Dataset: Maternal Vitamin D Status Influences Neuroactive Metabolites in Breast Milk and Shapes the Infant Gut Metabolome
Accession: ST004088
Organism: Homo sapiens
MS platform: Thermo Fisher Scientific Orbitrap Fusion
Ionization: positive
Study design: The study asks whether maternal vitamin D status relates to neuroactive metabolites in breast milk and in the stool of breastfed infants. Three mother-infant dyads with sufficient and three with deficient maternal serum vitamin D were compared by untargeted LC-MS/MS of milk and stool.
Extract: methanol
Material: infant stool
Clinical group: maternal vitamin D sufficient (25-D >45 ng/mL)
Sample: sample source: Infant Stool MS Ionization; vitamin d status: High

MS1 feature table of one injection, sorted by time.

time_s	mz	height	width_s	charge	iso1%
1325	496.267	3.7e4	3	-	-
1326	276.633	4.9e4	16	-	-
1326	497.363	4.6e4	3	-	-
1326	371.326	6.0e4	4	-	-
1327	233.154	5.7e4	12	1	22
1327	139.988	1.2e5	11	-	-
1328	371.329	6.1e4	6	-	-
1328	428.300	4.6e4	10	-	-
1329	484.436	3.3e4	9	1	30
1333	327.078	3.2e4	13	1	22
1333	255.232	3.1e4	12	-	-
1333	522.355	3.7e4	12	-	-
1333	481.298	3.3e4	29	-	-
1335	593.397	3.3e4	10	-	-
1336	371.301	4.9e4	13	-	-
1336	147.065	7.3e4	19	-	-
1336	186.185	2.8e4	2	-	-
1337	111.522	2.4e4	12	-	-
1337	129.055	9.8e4	10	-	-
1339	510.451	2.7e4	9	1	34
1339	376.259	2.3e4	11	-	-
1339	434.339	2.4e4	14	-	-
1340	212.053	5.7e4	12	1	16
1341	566.386	2.9e4	12	1	41
1341	265.216	2.3e4	12	-	-
1342	312.230	2.9e4	9	-	-
1343	129.055	9.8e4	9	-	-
1344	416.373	6.7e4	79	1	28
1344	289.154	3.9e4	10	-	-
1346	268.175	3.5e4	11	-	-
1347	115.964	6.4e4	203	-	-
1347	479.260	4.7e4	12	1	21
1348	343.259	3.8e4	10	1	23
1348	533.314	8.3e4	29	-	-
1348	165.983	3.0e4	58	-	-
1350	212.184	2.5e4	10	-	-
1351	371.329	5.2e4	12	-	-
1351	534.317	2.6e4	31	-	-
1352	129.055	1.1e5	2	-	-
1353	373.273	2.3e4	12	-	-
1354	136.022	1.6e5	87	-	-
1355	129.055	9.5e4	2	-	-
1355	440.313	4.1e4	10	-	-
1358	209.154	2.3e4	16	-	-
1359	279.232	2.4e4	22	-	-
1359	385.346	2.3e4	11	-	-
1360	371.329	5.9e4	7	-	-
1360	289.641	3.3e4	12	-	-
1364	129.055	1.0e5	10	-	-
1365	607.413	7.3e4	12	1	39
1365	249.185	6.1e4	12	-	-
1365	326.166	4.4e4	15	2	44
1365	612.431	2.3e4	13	1	37
1365	617.386	2.5e4	13	-	-
1366	341.305	2.7e4	12	1	21
1367	315.289	6.5e4	12	1	21
1367	477.342	2.9e4	12	-	-
1368	639.394	4.5e4	12	1	35
1369	385.295	2.5e4	25	-	-
1369	348.161	2.4e4	9	-	-
1370	371.329	5.0e4	18	-	-
1370	549.309	2.6e4	31	-	-
1370	111.522	2.6e4	42	-	-
1371	401.264	2.6e4	10	1	28
1372	129.055	1.0e5	6	-	-
1373	147.065	8.3e4	45	-	-
1374	511.233	1.3e5	12	1	36
1374	294.206	2.5e4	9	1	23
1376	357.275	3.4e4	9	1	22
1376	221.117	2.3e4	11	-	-
1376	388.342	5.7e4	199	-	-
1376	313.235	3.6e4	12	1	18
1376	291.253	3.6e4	12	1	22
1376	308.279	2.6e4	12	-	-
1377	371.300	5.5e4	5	-	-
1377	578.346	2.7e4	9	1	26
1377	528.262	2.3e4	26	1	41
1378	129.055	1.0e5	10	-	-
1379	371.329	5.6e4	6	-	-
1380	203.143	2.3e4	14	-	-
1381	360.311	3.5e4	11	1	32
1385	371.296	2.3e4	13	-	-
1385	355.225	2.2e4	8	-	-
1387	147.065	8.2e4	30	-	-
1389	160.097	2.8e4	311	-	-
1390	129.055	1.0e5	7	-	-
1391	184.986	4.8e4	188	-	-
1391	588.293	4.6e4	11	-	-
1391	195.993	2.7e4	417	-	-
1392	587.285	3.7e4	17	-	-
1393	371.301	6.5e4	19	-	-
1394	200.972	4.0e4	189	-	-
1396	468.308	1.3e5	10	1	26
1397	304.155	2.2e4	10	-	-
1398	272.258	5.7e4	10	1	19
1399	508.376	4.2e4	12	-	-
1399	512.361	2.5e4	10	-	-
1400	356.280	2.5e4	11	-	-
1400	511.358	1.4e5	12	-	-
1401	361.235	2.4e4	10	1	22
1401	405.261	2.2e4	11	-	-
1402	464.313	5.4e4	13	1	25
1402	183.102	2.9e4	14	-	-
1402	245.226	2.4e4	9	-	-
1403	514.388	3.7e4	12	-	-
1403	548.370	3.0e4	11	-	-
1404	355.178	2.8e4	9	-	-
1405	263.237	1.3e5	10	1	21
1405	213.146	6.3e4	184	-	-
1405	295.227	4.5e4	12	1	21
1405	343.154	3.6e4	22	-	-
1405	365.136	4.8e4	21	1	29
1406	163.075	5.6e4	24	-	-
1408	371.300	5.8e4	12	-	-
1410	421.232	7.5e4	10	1	26
1411	371.300	6.0e4	5	-	-
1412	444.308	3.2e4	13	-	-
1413	449.309	6.0e4	36	1	18
1414	147.065	8.5e4	85	-	-
1414	371.301	6.5e4	5	1	25
1414	512.467	5.7e4	9	-	-
1415	494.324	3.3e4	11	-	-
1416	427.389	8.7e4	10	-	-
1417	543.296	4.8e4	18	1	38
1417	100.510	5.6e4	200	-	-
1417	428.392	2.4e4	10	-	-
1418	482.399	2.9e4	11	-	-
1419	383.331	2.3e4	89	-	-
1421	371.301	7.5e4	19	1	22
1424	129.055	1.1e5	5	-	-
1424	521.325	2.6e4	10	-	-
1425	313.143	1.6e5	12	-	-
1425	241.180	7.9e4	335	-	-
1426	335.125	2.8e4	10	-	-
1427	205.086	3.6e4	14	-	-
1427	285.279	3.1e4	9	1	26
1427	129.055	1.1e5	4	-	-
1427	314.147	3.9e4	11	1	26
1427	599.285	3.8e4	11	1	37
1430	286.238	4.3e4	9	1	20
1430	593.323	2.3e4	13	-	-
1430	111.522	2.9e4	148	-	-
1431	351.251	2.4e4	10	-	-
1431	284.911	2.7e4	109	-	-
1432	433.298	7.4e4	186	-	-
1433	491.314	3.9e4	9	-	-
1433	165.983	2.8e4	71	-	-
1433	110.020	2.7e4	190	-	-
1434	124.087	1.1e5	109	-	-
1434	590.308	6.5e4	13	-	-
1434	528.262	2.6e4	29	-	-
1434	517.282	2.3e4	23	-	-
1438	136.022	1.4e5	41	-	-
1438	223.988	7.1e4	196	-	-
1440	186.956	1.6e5	69	-	-
1440	129.055	1.1e5	2	-	-
1441	452.313	2.8e4	11	-	-
1443	482.324	6.1e4	11	-	-
1443	384.293	2.2e4	11	-	-
1444	273.185	8.9e4	12	-	-
1444	357.279	3.5e4	9	1	22
1446	396.159	3.0e4	10	-	-
1447	129.055	9.9e4	2	-	-
1447	615.458	2.3e4	7	-	-
1448	353.162	3.3e4	10	-	-
1448	129.055	1.1e5	5	-	-
1448	314.269	8.0e4	10	1	22
1448	218.111	5.4e4	9	2	22
1448	383.204	4.5e4	11	-	-
1448	361.222	4.0e4	11	1	23
1448	311.162	2.9e4	10	2	34
1448	219.109	2.6e4	7	2	23
1449	371.329	6.1e4	16	-	-
1449	374.324	2.7e4	291	-	-
1450	599.285	3.1e4	9	-	-
1450	197.598	2.7e4	9	-	-
1450	331.284	1.3e5	12	1	23
1450	313.274	5.7e4	12	1	23
1450	371.300	5.3e4	2	1	23
1450	539.265	3.8e4	10	-	-
1450	526.377	3.6e4	11	-	-
1450	597.375	3.5e4	10	1	39
1451	482.399	5.6e4	16	-	-
1452	475.326	5.5e4	12	-	-
1453	371.300	5.3e4	4	-	-
1453	295.645	2.5e4	11	-	-
1453	301.141	4.7e4	10	-	-
1453	205.086	1.2e5	12	-	-
1453	209.070	2.9e4	9	-	-
1455	129.055	1.1e5	9	-	-
1455	285.242	6.9e4	10	-	-
1455	410.290	2.9e4	11	1	28
1456	371.300	6.0e4	3	-	-
1457	165.983	2.2e4	21	-	-
1458	341.128	4.4e4	10	1	17
1459	371.329	5.9e4	3	-	-
1460	124.087	1.2e5	29	-	-
1460	394.301	6.5e4	145	-	-
1461	587.285	2.9e4	15	-	-
1461	588.293	5.8e4	14	-	-
1463	112.018	1.2e5	36	-	-
1463	371.301	6.3e4	9	1	23
1463	165.991	4.3e4	200	-	-
1464	484.414	2.9e4	10	-	-
1465	141.983	8.4e4	255	-	-
1466	469.225	6.9e4	24	1	30
1468	371.301	5.6e4	20	-	-
1468	327.251	2.3e4	16	-	-
1469	129.055	1.0e5	2	-	-
1469	255.232	4.2e4	11	-	-
1470	498.288	5.1e4	30	-	-
1471	129.055	9.7e4	5	-	-
1472	541.280	2.4e4	9	1	32
1472	371.339	2.4e4	5	-	-
1473	265.253	4.3e4	11	1	24
1473	385.346	2.4e4	11	-	-
1473	290.139	2.3e4	10	-	-
1476	524.345	5.8e4	4	1	8
1476	309.664	3.4e4	13	-	-
1477	129.055	9.5e4	5	-	-
1477	309.658	6.5e4	14	-	-
1477	539.264	2.9e4	11	1	37
1478	281.663	6.1e4	13	2	31
1478	290.649	2.5e4	14	2	42
1478	553.830	2.2e4	11	2	41
1478	552.330	9.3e4	10	2	55
1478	546.352	8.7e4	10	1	29
1478	131.092	4.2e4	10	-	-
1478	320.168	2.9e4	13	-	-
1478	131.094	2.9e4	11	-	-
1478	310.162	7.8e4	14	2	37
1479	312.160	1.2e5	13	2	32
1479	551.329	4.2e4	10	2	52
1479	550.826	3.5e4	10	-	-
1480	124.087	1.0e5	3	-	-
1480	524.406	3.2e4	9	-	-
1481	371.329	5.1e4	10	-	-
1481	331.284	2.2e4	18	1	30
1482	129.055	9.5e4	6	-	-
1483	524.388	7.4e4	14	-	-
1483	524.400	5.1e4	5	-	-
1484	450.379	2.6e4	8	-	-
1484	455.334	2.5e4	9	1	26
1486	389.326	3.4e4	10	-	-
1487	417.336	2.7e4	10	1	36
1488	136.022	1.3e5	13	-	-
1488	440.782	2.5e4	7	-	-
1489	371.330	4.9e4	16	-	-
1490	124.087	1.1e5	13	-	-
1490	398.290	2.8e4	8	-	-
1491	129.055	9.5e4	6	-	-
1491	371.300	4.6e4	3	-	-
1492	199.169	2.4e4	12	-	-
1492	395.211	2.3e4	12	-	-
1493	129.055	1.0e5	3	-	-
1493	601.539	1.2e5	8	1	40
1493	398.220	6.8e4	11	1	25
1493	247.242	6.5e4	11	1	17
1493	213.185	2.7e4	11	-	-
1493	227.201	2.5e4	14	-	-
1495	393.347	3.3e4	9	1	27
1497	371.301	5.5e4	6	-	-
1498	112.018	1.1e5	13	-	-
1498	129.055	9.9e4	2	-	-
1498	375.250	5.5e4	16	-	-
1498	498.430	3.1e4	11	1	34
1498	419.277	2.3e4	12	-	-
1500	398.326	8.5e4	11	-	-
1500	331.224	3.2e4	14	-	-
1501	371.301	4.9e4	3	-	-
1501	136.022	1.3e5	11	-	-
1501	183.102	4.0e4	21	-	-
1502	324.290	7.9e4	11	1	29
1502	327.271	2.9e4	161	-	-
1502	124.087	1.2e5	9	-	-
1502	147.065	7.7e4	8	-	-
1502	370.295	5.1e4	20	-	-
1502	266.123	2.7e4	10	-	-
1502	227.128	2.7e4	21	-	-
1504	371.301	5.7e4	6	1	24
1507	371.336	2.5e4	17	-	-
1509	537.249	8.9e4	11	-	-
1510	129.055	1.0e5	13	-	-
1511	269.128	4.4e4	10	2	40
1511	453.230	3.7e4	25	-	-
1511	538.252	3.3e4	10	-	-
1511	147.065	7.6e4	7	-	-
1511	371.301	5.6e4	4	-	-
1514	386.290	1.4e5	11	-	-
1514	124.087	1.3e5	13	-	-
1514	490.283	3.2e4	29	1	27
1514	392.316	2.5e4	21	-	-
1517	147.065	7.6e4	5	-	-
1517	387.293	3.4e4	10	-	-
1517	385.346	3.1e4	11	-	-
1518	468.344	4.7e4	11	1	31
1519	112.018	9.4e4	3	-	-
1519	572.198	4.2e4	23	1	34
1519	339.268	3.5e4	21	1	32
1519	567.194	2.8e4	23	-	-
1519	570.202	8.4e4	24	-	-
1521	474.260	1.2e5	22	-	-
1521	147.065	7.5e4	19	-	-
1521	371.328	5.3e4	16	-	-
1521	571.205	2.8e4	22	-	-
1521	568.201	2.4e4	21	-	-
1521	124.087	1.3e5	10	-	-
1522	426.358	2.4e4	312	-	-
1523	371.301	5.7e4	7	1	20
1524	219.621	3.0e4	3	-	-
1524	407.363	3.4e4	10	-	-
1525	510.391	4.8e4	11	1	32
1525	508.375	2.8e4	12	1	38
1525	343.321	2.3e4	11	-	-
1527	299.273	3.4e4	10	-	-
1527	219.621	6.5e4	3	-	-
1527	299.270	5.2e4	7	-	-
1530	235.242	2.8e4	10	-	-
1530	220.117	1.3e5	13	-	-
1530	614.534	8.5e4	9	1	42
1530	371.329	7.1e4	13	-	-
1530	396.204	7.1e4	14	-	-
1530	218.119	6.5e4	13	-	-
1530	398.175	4.9e4	14	1	20
1531	129.055	9.4e4	16	-	-
1531	217.620	3.3e4	12	-	-
1531	245.226	7.1e4	10	-	-
1531	344.316	6.7e4	12	1	21
1531	337.214	6.4e4	10	1	22
1531	398.199	3.0e4	14	1	22
1532	299.249	6.9e4	4	-	-
1532	210.133	2.6e4	13	-	-
1532	220.618	2.9e4	13	-	-
1533	299.244	4.3e4	8	-	-
1535	344.279	4.9e4	11	-	-
1537	124.087	1.2e5	2	-	-
1537	144.982	1.2e5	7	-	-
1538	124.087	1.2e5	3	-	-
1539	136.022	1.3e5	5	-	-
1542	136.022	1.3e5	4	-	-
1542	124.087	1.3e5	4	-	-
1542	129.055	9.9e4	6	-	-
1543	144.982	1.2e5	4	-	-
1543	570.202	7.7e4	33	-	-
1544	124.087	1.3e5	4	-	-
1545	490.283	2.7e4	19	1	32
1546	572.198	3.1e4	34	-	-
1546	571.205	2.3e4	30	-	-
1546	112.018	1.0e5	9	-	-
1546	412.342	5.1e4	9	1	25
1546	460.309	3.9e4	11	1	27
1546	144.982	1.4e5	3	-	-
1546	371.301	5.4e4	2	1	18
1547	147.065	7.3e4	12	-	-
1547	124.087	1.5e5	4	-	-
1547	136.022	1.3e5	5	-	-
1547	431.352	1.3e5	9	-	-
1548	112.018	9.8e4	6	-	-
1548	129.055	9.1e4	7	-	-
1548	446.326	7.6e4	11	1	36
1549	371.332	5.0e4	67	-	-
1549	432.355	3.9e4	9	-	-
1550	144.982	1.3e5	3	-	-
1550	136.022	1.3e5	3	-	-
1550	403.232	5.5e4	11	1	21
1550	228.196	3.5e4	338	-	-
1551	425.214	3.7e4	10	1	31
1552	147.931	5.0e4	229	-	-
1553	144.982	1.4e5	4	-	-
1553	371.301	5.0e4	12	-	-
1553	112.018	1.0e5	3	-	-
1555	112.018	1.1e5	3	-	-
1556	129.055	8.3e4	4	-	-
1556	195.088	4.3e4	118	-	-
1557	136.022	1.3e5	6	-	-
1557	371.336	3.0e4	22	-	-
1558	319.284	3.1e4	13	1	26
1558	429.318	2.3e4	11	-	-
1559	385.293	3.5e4	10	1	24
1559	363.311	3.2e4	11	-	-
1559	186.222	2.9e4	389	-	-
1560	341.266	3.1e4	13	-	-
1560	136.022	1.4e5	12	-	-
1561	112.018	1.1e5	3	-	-
1562	369.348	8.9e4	9	1	23
1562	147.065	6.7e4	2	-	-
1562	275.258	3.2e4	12	1	19
1563	129.055	8.8e4	12	-	-
1564	146.980	7.0e4	97	-	-
1565	147.065	7.0e4	7	-	-
1565	207.018	4.8e4	165	-	-
1565	405.300	4.5e4	9	1	26
1565	386.309	2.5e4	12	-	-
1566	384.311	4.0e4	11	-	-
1566	404.292	2.5e4	10	-	-
1566	144.982	1.4e5	9	-	-
1566	112.018	1.0e5	9	-	-
1568	412.306	2.5e4	13	-	-
1570	136.022	1.3e5	5	-	-
1573	358.295	3.7e4	10	-	-
